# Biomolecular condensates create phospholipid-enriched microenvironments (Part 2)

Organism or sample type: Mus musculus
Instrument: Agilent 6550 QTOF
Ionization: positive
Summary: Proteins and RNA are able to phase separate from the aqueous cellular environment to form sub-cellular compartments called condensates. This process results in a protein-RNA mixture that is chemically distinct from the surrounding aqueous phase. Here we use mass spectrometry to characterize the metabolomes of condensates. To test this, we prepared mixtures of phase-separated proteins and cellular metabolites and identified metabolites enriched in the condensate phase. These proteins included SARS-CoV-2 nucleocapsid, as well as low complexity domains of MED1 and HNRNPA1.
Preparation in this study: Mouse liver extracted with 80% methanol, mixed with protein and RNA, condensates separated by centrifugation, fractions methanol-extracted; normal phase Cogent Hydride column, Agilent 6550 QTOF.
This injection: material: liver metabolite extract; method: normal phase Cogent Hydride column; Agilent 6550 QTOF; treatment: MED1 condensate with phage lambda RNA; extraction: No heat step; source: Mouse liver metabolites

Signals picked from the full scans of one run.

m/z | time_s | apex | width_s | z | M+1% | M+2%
708.5 | 79 | 4.6e4 | 8 | 1 | 47 | -
654.3 | 80 | 2.3e5 | 6 | 1 | 37 | 9
647.5 | 80 | 1.7e5 | 8 | 1 | 46 | 12
637.3 | 80 | 8.2e4 | 6 | 1 | 39 | -
473.3 | 80 | 7.8e4 | 3 | - | - | -
420.3 | 81 | 2.7e5 | 5 | 1 | 16 | -
442.3 | 81 | 5.9e4 | 5 | 1 | 31 | -
339.3 | 81 | 4.8e4 | 4 | - | - | -
313.3 | 81 | 4.6e4 | 6 | - | - | -
474.3 | 81 | 4.6e4 | 5 | - | - | -
579.5 | 82 | 1.2e5 | 5 | - | - | -
149.0 | 82 | 9.1e4 | 5 | - | - | -
313.1 | 82 | 9.0e4 | 4 | 1 | 31 | -
561.5 | 82 | 6.1e4 | 4 | 1 | 40 | -
163.1 | 82 | 4.9e4 | 4 | - | - | -
281.2 | 82 | 4.5e4 | 8 | - | - | -
502.3 | 83 | 4.8e6 | 5 | 1 | 29 | 6
530.3 | 83 | 1.5e5 | 5 | 1 | 32 | -
438.3 | 83 | 1.4e5 | 5 | 1 | 25 | -
327.1 | 83 | 7.9e4 | 4 | - | - | -
189.1 | 83 | 6.0e4 | 5 | - | - | -
325.2 | 83 | 3.7e4 | 4 | - | - | -
171.1 | 83 | 3.7e4 | 9 | - | - | -
485.3 | 84 | 3.8e6 | 5 | 1 | 29 | 6
543.3 | 84 | 7.1e5 | 5 | 1 | 35 | 6
337.2 | 84 | 2.0e5 | 5 | 1 | 22 | 25
392.3 | 84 | 1.6e5 | 5 | - | - | -
133.1 | 84 | 9.5e4 | 6 | - | - | -
149.1 | 84 | 5.9e4 | 4 | - | - | -
523.2 | 84 | 4.8e4 | 6 | - | - | -
351.2 | 84 | 3.9e4 | 7 | - | - | -
452.3 | 85 | 5.5e5 | 5 | 1 | 23 | 5
534.3 | 85 | 5.3e4 | 5 | - | - | -
403.3 | 85 | 3.9e4 | 6 | - | - | -
393.3 | 86 | 1.6e7 | 7 | 1 | 24 | 3
376.3 | 86 | 6.1e6 | 6 | 1 | 21 | 3
751.5 | 86 | 3.9e5 | 4 | 1 | 50 | 12
198.2 | 86 | 2.0e5 | 4 | 1 | 21 | -
434.3 | 86 | 1.6e5 | 9 | 1 | 27 | -
768.5 | 86 | 1.3e5 | 4 | 1 | 49 | -
366.4 | 86 | 7.5e4 | 5 | 1 | 29 | -
401.3 | 86 | 7.5e4 | 6 | 1 | 34 | -
256.2 | 86 | 7.3e4 | 4 | - | - | -
696.2 | 86 | 7.3e4 | 6 | 1 | 31 | -
421.3 | 86 | 7.1e4 | 9 | 1 | 29 | -
414.2 | 86 | 4.9e4 | 5 | - | - | -
254.2 | 87 | 1.4e5 | 9 | - | - | -
211.2 | 87 | 1.1e5 | 4 | 1 | 21 | -
163.1 | 87 | 9.0e4 | 4 | - | - | -
272.2 | 87 | 6.2e4 | 5 | - | - | -
338.3 | 88 | 5.0e6 | 5 | 1 | 21 | 3
226.2 | 88 | 3.2e6 | 7 | 1 | 14 | -
228.2 | 88 | 2.2e6 | 7 | 1 | 13 | 1
244.2 | 88 | 1.2e6 | 7 | 1 | 14 | -
208.2 | 88 | 4.4e5 | 8 | - | - | -
675.7 | 88 | 4.3e5 | 9 | 1 | 50 | 13
209.2 | 88 | 3.6e5 | 5 | 1 | 7 | -
771.6 | 88 | 3.4e5 | 6 | 1 | 51 | 13
444.4 | 88 | 3.0e5 | 9 | - | - | -
191.1 | 88 | 1.8e5 | 8 | 1 | 15 | -
173.1 | 88 | 1.5e5 | 8 | 1 | 13 | -
399.3 | 88 | 1.3e5 | 5 | - | - | -
353.3 | 88 | 1.1e5 | 6 | - | - | -
193.2 | 88 | 1.0e5 | 5 | - | - | -
242.2 | 88 | 8.3e4 | 8 | - | - | -
242.2 | 88 | 7.3e4 | 13 | - | - | -
424.3 | 88 | 6.6e4 | 8 | 1 | 33 | -
431.4 | 88 | 6.4e4 | 5 | - | - | -
95.1 | 88 | 6.4e4 | 16 | - | - | -
337.3 | 88 | 6.3e4 | 4 | - | - | -
210.2 | 88 | 5.8e4 | 9 | - | - | -
224.2 | 88 | 5.8e4 | 8 | - | - | -
175.1 | 88 | 5.1e4 | 9 | - | - | -
274.2 | 88 | 4.6e4 | 12 | - | - | -
109.1 | 88 | 4.2e4 | 8 | - | - | -
354.3 | 89 | 4.1e5 | 3 | 1 | 25 | -
310.3 | 89 | 8.8e4 | 9 | - | - | -
200.2 | 89 | 5.5e4 | 7 | - | - | -
282.3 | 89 | 4.0e4 | 3 | - | - | -
410.3 | 89 | 3.8e4 | 3 | - | - | -
352.3 | 90 | 1.1e6 | 6 | 1 | 23 | -
415.2 | 90 | 1.7e5 | 10 | 1 | 26 | -
336.3 | 91 | 1.2e6 | 4 | 1 | 24 | -
387.2 | 91 | 8.7e5 | 6 | 1 | 3 | 4
404.2 | 91 | 4.2e5 | 5 | 1 | 24 | 5
388.2 | 91 | 2.1e5 | 6 | 1 | 17 | 5
480.3 | 91 | 9.5e4 | 4 | - | - | -
445.3 | 91 | 9.0e4 | 10 | 1 | 17 | -
432.2 | 91 | 8.1e4 | 10 | 1 | 31 | -
533.3 | 91 | 7.1e4 | 5 | - | - | -
334.3 | 91 | 6.3e4 | 6 | 1 | 28 | -
412.4 | 91 | 5.4e4 | 5 | 1 | 29 | -
172.1 | 91 | 5.2e4 | 6 | - | - | -
498.3 | 91 | 5.0e4 | 5 | 1 | 33 | -
105.1 | 91 | 4.1e4 | 7 | - | - | -
170.1 | 91 | 3.8e4 | 9 | - | - | -
409.3 | 91 | 3.7e4 | 6 | - | - | -
350.3 | 92 | 9.2e4 | 4 | 1 | 20 | -
448.4 | 92 | 8.6e4 | 4 | - | - | -
348.3 | 92 | 5.2e4 | 6 | 1 | 32 | -
272.2 | 92 | 5.1e4 | 11 | 1 | 22 | 25
319.3 | 92 | 4.2e4 | 6 | 1 | 27 | -
368.3 | 93 | 1.8e5 | 11 | 1 | 28 | -
298.3 | 93 | 6.8e4 | 6 | - | - | -
422.4 | 93 | 6.3e4 | 5 | 1 | 38 | -
325.3 | 93 | 3.7e4 | 13 | - | - | -
370.3 | 94 | 2.9e5 | 6 | 1 | 27 | 13
417.3 | 94 | 1.4e5 | 7 | 1 | 20 | -
296.3 | 94 | 6.7e4 | 6 | - | - | -
269.2 | 94 | 5.7e4 | 11 | 1 | 26 | -
400.3 | 94 | 4.7e4 | 6 | - | - | -
283.2 | 94 | 4.3e4 | 12 | - | - | -
326.3 | 94 | 4.0e4 | 6 | - | - | -
384.3 | 94 | 4.0e4 | 12 | - | - | -
341.3 | 94 | 3.7e4 | 3 | - | - | -
394.4 | 95 | 2.3e5 | 6 | 1 | 27 | 7
372.3 | 95 | 1.7e5 | 4 | 1 | 23 | -
256.2 | 95 | 1.6e5 | 5 | 1 | 16 | 22
350.3 | 95 | 1.1e5 | 10 | 1 | 26 | -
377.3 | 95 | 7.6e4 | 6 | - | - | -
492.4 | 95 | 6.9e4 | 4 | - | - | -
420.3 | 95 | 5.3e4 | 11 | - | - | -
255.2 | 95 | 4.4e4 | 13 | - | - | -
165.1 | 95 | 4.3e4 | 7 | - | - | -
311.3 | 95 | 3.7e4 | 14 | - | - | -
300.3 | 96 | 8.6e4 | 5 | 1 | 20 | 21
255.2 | 96 | 7.4e4 | 8 | - | - | -
280.3 | 96 | 7.4e4 | 7 | - | - | -
380.3 | 96 | 4.9e4 | 5 | 1 | 33 | -
508.5 | 96 | 4.5e4 | 4 | - | - | -
228.2 | 97 | 1.8e6 | 7 | 1 | 14 | -
466.4 | 97 | 1.1e5 | 4 | 1 | 30 | -
211.2 | 97 | 1.0e5 | 12 | - | - | -
386.3 | 97 | 8.8e4 | 10 | - | - | -
382.0 | 97 | 8.5e4 | 23 | 1 | 17 | -
193.2 | 97 | 7.7e4 | 11 | - | - | -
286.2 | 97 | 5.7e4 | 6 | 1 | 28 | -
458.3 | 97 | 4.2e4 | 5 | 1 | 46 | -
355.0 | 97 | 4.0e4 | 11 | 1 | 37 | -
347.2 | 97 | 3.8e4 | 7 | - | - | -
401.2 | 98 | 5.1e4 | 6 | - | - | -
283.1 | 98 | 4.9e4 | 10 | - | - | -
536.4 | 98 | 4.1e4 | 4 | - | - | -
438.4 | 99 | 4.3e5 | 5 | 1 | 25 | -
352.3 | 99 | 1.9e5 | 5 | - | - | -
214.2 | 99 | 1.5e5 | 5 | 1 | 14 | -
452.4 | 99 | 4.9e4 | 5 | - | - | -
359.3 | 99 | 4.1e4 | 6 | 1 | 33 | -
279.1 | 99 | 4.1e4 | 4 | - | - | -
251.0 | 100 | 5.2e5 | 10 | 1 | 3 | -
181.0 | 100 | 2.2e5 | 4 | - | - | -
502.3 | 100 | 1.3e5 | 4 | - | - | -
648.4 | 100 | 1.1e5 | 4 | 1 | 40 | -
424.4 | 100 | 1.1e5 | 4 | 1 | 31 | -
59.1 | 100 | 9.3e4 | 15 | - | - | -
654.3 | 100 | 8.9e4 | 14 | 1 | 39 | -
198.1 | 100 | 7.8e4 | 7 | - | - | -
279.1 | 100 | 4.9e4 | 3 | - | - | -
239.1 | 100 | 4.8e4 | 4 | - | - | -
281.2 | 100 | 4.2e4 | 13 | - | - | -
256.2 | 100 | 4.0e4 | 7 | - | - | -
437.4 | 100 | 3.8e4 | 6 | - | - | -
471.4 | 101 | 1.7e5 | 3 | - | - | -
464.3 | 101 | 1.4e5 | 6 | 1 | 30 | -
510.4 | 101 | 1.2e5 | 4 | 1 | 32 | -
200.2 | 101 | 7.3e4 | 4 | - | - | -
396.3 | 101 | 5.6e4 | 4 | 1 | 39 | -
538.3 | 101 | 4.4e4 | 6 | - | - | -
496.4 | 101 | 3.9e4 | 5 | - | - | -
526.4 | 102 | 4.5e5 | 4 | 1 | 31 | -
482.4 | 102 | 3.8e5 | 5 | 1 | 29 | -
440.3 | 102 | 2.3e5 | 3 | 1 | 33 | -
554.3 | 102 | 1.7e5 | 5 | - | - | -
468.4 | 102 | 1.2e5 | 3 | - | - | -
650.4 | 102 | 1.1e5 | 3 | - | - | -
684.6 | 102 | 1.1e5 | 4 | - | - | -
512.4 | 102 | 1.1e5 | 4 | - | - | -
288.2 | 102 | 1.0e5 | 6 | - | - | -
387.3 | 102 | 8.0e4 | 3 | - | - | -
516.2 | 102 | 7.7e4 | 6 | 1 | 29 | -
385.3 | 102 | 7.7e4 | 5 | - | - | -
598.5 | 102 | 7.5e4 | 4 | - | - | -
401.3 | 102 | 5.1e4 | 11 | - | - | -
172.1 | 102 | 4.9e4 | 8 | - | - | -
337.3 | 102 | 4.7e4 | 4 | - | - | -
533.3 | 103 | 1.6e6 | 4 | 1 | 28 | 8
480.3 | 103 | 9.9e5 | 4 | 1 | 27 | 8
498.3 | 103 | 6.2e5 | 4 | 1 | 31 | 18
516.3 | 103 | 4.1e5 | 4 | 1 | 29 | -
577.5 | 103 | 3.5e5 | 4 | 1 | 39 | 8
603.5 | 103 | 3.2e5 | 3 | 1 | 7 | -
315.1 | 103 | 3.2e5 | 23 | 1 | 19 | -
570.5 | 103 | 3.0e5 | 4 | 1 | 33 | -
462.3 | 103 | 2.6e5 | 4 | 1 | 30 | -
575.5 | 103 | 1.7e5 | 4 | - | - | -
792.6 | 103 | 1.5e5 | 3 | 1 | 44 | -
627.5 | 103 | 1.2e5 | 5 | 1 | 45 | -
343.3 | 103 | 1.1e5 | 12 | - | - | -
766.6 | 103 | 1.1e5 | 3 | - | - | -
539.3 | 103 | 1.0e5 | 3 | 1 | 35 | -
